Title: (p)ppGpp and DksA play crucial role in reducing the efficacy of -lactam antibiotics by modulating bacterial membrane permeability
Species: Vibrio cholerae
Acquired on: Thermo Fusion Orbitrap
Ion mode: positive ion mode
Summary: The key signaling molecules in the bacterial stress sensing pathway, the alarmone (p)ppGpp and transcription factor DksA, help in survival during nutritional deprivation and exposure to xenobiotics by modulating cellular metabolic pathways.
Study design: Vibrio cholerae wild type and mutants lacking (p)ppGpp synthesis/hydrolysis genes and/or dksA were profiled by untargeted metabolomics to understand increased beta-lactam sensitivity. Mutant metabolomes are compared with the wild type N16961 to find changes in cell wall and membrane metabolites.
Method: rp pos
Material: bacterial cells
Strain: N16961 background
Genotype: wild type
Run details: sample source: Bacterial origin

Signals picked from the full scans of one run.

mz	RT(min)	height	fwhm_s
372.1056	0.16	3.9e4	25
164.9797	0.16	7.2e3	12
95.0493	0.16	4.7e3	11
243.1956	0.19	5.9e3	19
306.2429	0.19	5.5e3	7
193.9872	0.22	5.9e3	21
145.0860	0.22	5.3e3	18
175.0965	0.25	5.2e3	16
235.1904	0.25	4.6e3	14
203.1431	0.28	6.8e3	18
145.0972	0.31	4.5e3	16
141.0910	0.37	2.1e4	14
521.1361	0.37	6.5e3	25
164.9797	0.37	6.1e3	12
241.1799	0.37	6.0e3	21
100.0394	0.40	5.9e3	12
203.1067	0.40	5.9e3	23
163.0754	0.40	5.8e3	21
172.1413	0.40	5.6e3	18
267.1956	0.40	4.7e3	14
348.1595	0.43	6.3e3	9
90.0632	0.43	6.1e3	11
130.1308	0.43	5.6e3	11
139.1392	0.46	8.0e3	21
194.1621	0.46	5.1e3	19
193.1223	0.49	7.6e3	7
129.0545	0.52	1.0e4	21
176.9707	0.55	4.9e4	7
166.9863	0.55	4.0e4	5
177.0070	0.55	3.8e4	5
143.9969	0.55	3.0e4	7
203.0590	0.55	2.0e4	7
441.2976	0.60	4.8e4	7
225.1826	0.60	3.3e4	12
184.0580	0.60	3.1e4	9
157.0835	0.60	2.9e4	14
193.1196	0.60	2.3e4	14
237.1828	0.60	1.8e4	9
104.0707	0.72	4.1e4	5
131.0339	0.72	3.6e4	7
85.0286	0.72	2.2e4	11
119.0856	0.72	2.1e4	26
277.2486	0.72	1.5e4	16
593.1579	0.72	1.3e4	23
261.0582	0.75	3.7e4	7
113.0234	0.75	2.1e4	9
299.2945	0.75	1.3e4	198
342.1297	0.78	4.3e4	9
207.0975	0.78	3.7e4	9
630.0710	0.78	3.6e4	12
404.0256	0.78	2.7e4	7
114.0551	0.78	1.7e4	204
138.0550	0.78	1.6e4	7
117.0547	0.78	1.0e4	34
74.0683	0.78	7.3e3	21
88.0395	0.81	4.0e4	5
341.0034	0.81	3.8e4	67
176.0918	0.81	3.7e4	11
106.0500	0.81	3.2e4	11
145.0496	0.81	3.0e4	12
429.0896	0.81	2.9e4	14
405.0096	0.81	2.9e4	18
97.0285	0.81	2.7e4	9
143.0816	0.81	2.4e4	9
220.0816	0.81	2.4e4	7
127.0390	0.81	2.2e4	11
186.0761	0.81	1.9e4	9
163.0603	0.81	1.8e4	12
129.0659	0.81	1.5e4	21
93.0548	0.81	1.3e4	18
126.0550	0.81	1.1e4	342
146.0812	0.81	1.0e4	498
129.1023	0.81	1.0e4	16
206.1024	0.81	9.7e3	28
346.0411	0.84	4.4e4	9
276.1191	0.84	3.2e4	7
158.0812	0.84	2.4e4	18
846.3083	0.84	1.9e4	9
173.0921	0.84	1.7e4	9
198.0868	0.84	1.5e4	11
115.0390	0.84	1.3e4	46
237.0793	0.90	1.8e4	44
125.0384	0.90	1.7e4	32
322.9928	0.93	3.4e4	65
178.9927	0.93	1.5e4	7
234.9536	0.96	4.4e4	11
233.9458	0.96	4.1e4	11
174.0873	0.96	2.8e4	16
293.0084	0.96	2.7e4	7
321.9618	0.96	2.5e4	7
204.9923	0.96	2.2e4	9
362.9853	0.96	1.3e4	25
224.9247	0.96	1.1e4	7
136.0758	0.96	6.1e3	83
270.9527	0.96	5.7e3	7
306.9974	0.99	3.2e4	12
322.9698	0.99	2.4e4	7
203.0037	0.99	1.8e4	9
189.0734	0.99	1.6e4	12
215.0162	0.99	1.1e4	7
907.1422	0.99	7.6e3	12
247.2268	0.99	5.9e3	9
672.1063	1.02	3.7e4	9
250.1115	1.02	9.4e3	12
305.2688	1.02	5.6e3	9
179.0171	1.05	3.8e4	7
102.9991	1.05	2.4e4	9
689.1216	1.05	2.4e4	14
194.9902	1.05	1.2e4	7
189.1122	1.05	7.5e3	30
173.0803	1.05	5.8e3	25
162.9737	1.08	3.1e4	9
178.9460	1.08	3.1e4	9
80.0207	1.08	1.6e4	9
118.9791	1.10	9.9e3	41
215.2006	1.10	8.1e3	16
213.1486	1.10	8.1e3	14
187.0965	1.10	7.2e3	16
165.1274	1.10	6.7e3	18
477.1463	1.10	6.5e3	19
174.0386	1.13	3.8e4	11
484.1168	1.13	3.6e4	9
308.0643	1.13	2.6e4	11
499.1200	1.13	2.1e4	7
190.0126	1.13	1.7e4	7
169.0108	1.13	1.7e4	11
230.9812	1.13	1.6e4	11
246.9536	1.13	1.5e4	11
173.9611	1.13	1.4e4	9
190.9927	1.13	1.2e4	9
532.0390	1.13	1.1e4	11
248.9919	1.13	9.8e3	9
499.9669	1.13	8.2e3	16
101.0234	1.13	7.3e3	12
350.1560	1.13	7.2e3	11
115.0503	1.13	6.4e3	19
189.0870	1.16	4.8e4	9
211.0689	1.16	3.6e4	9
392.3372	1.16	2.4e4	7
717.1157	1.16	1.4e4	14
418.0340	1.16	1.3e4	19
202.9863	1.16	1.3e4	12
749.0529	1.16	1.3e4	7
171.1016	1.16	1.1e4	64
161.9813	1.16	1.0e4	41
213.2213	1.16	8.6e3	19
193.1222	1.16	7.9e3	35
468.0296	1.16	7.6e3	21
360.0496	1.16	6.4e3	7
195.9665	1.16	6.2e3	14
159.0652	1.16	5.6e3	9
205.0707	1.19	3.3e4	7
261.0371	1.19	3.3e4	11
74.0238	1.19	2.5e4	7
349.0547	1.19	2.3e4	11
187.0601	1.19	2.2e4	5
446.9873	1.19	1.7e4	18
320.1452	1.19	1.5e4	18
249.0186	1.19	1.5e4	14
437.9665	1.19	1.4e4	18
192.1594	1.19	1.4e4	11
250.2014	1.19	6.8e3	19
163.0390	1.19	6.5e3	32
141.0659	1.19	6.4e3	19
711.1283	1.22	3.6e4	9
234.0972	1.22	3.0e4	39
441.1109	1.22	2.6e4	9
221.0591	1.22	2.5e4	7
436.9587	1.22	6.2e3	12
128.1070	1.22	5.6e3	12
151.9746	1.22	5.2e3	9
320.3160	1.25	3.1e4	16
159.9692	1.25	2.6e4	170
125.9863	1.25	2.0e4	21
306.3003	1.25	1.7e4	19
332.2795	1.25	1.2e4	12
221.9821	1.25	9.5e3	9
200.9724	1.25	9.4e3	11
273.2061	1.25	6.8e3	112
203.1067	1.25	6.7e3	16
104.0707	1.25	5.2e3	18
172.9770	1.28	3.7e4	21
249.1081	1.28	3.2e4	19
124.0524	1.28	2.7e4	7
184.9856	1.28	1.3e4	21
182.9851	1.28	1.3e4	12
231.0976	1.28	1.2e4	16
158.0029	1.28	1.1e4	14
96.0445	1.28	8.6e3	9
84.0809	1.28	7.8e3	151
153.0338	1.28	7.4e3	44
145.9545	1.28	6.5e3	21
173.9848	1.28	5.8e3	9
201.1121	1.28	4.8e3	12
176.0554	1.31	3.1e4	12
286.0897	1.31	2.5e4	12
143.9591	1.31	1.2e4	225
113.9638	1.31	1.2e4	154
235.1540	1.31	9.6e3	39
374.1029	1.31	9.1e3	18
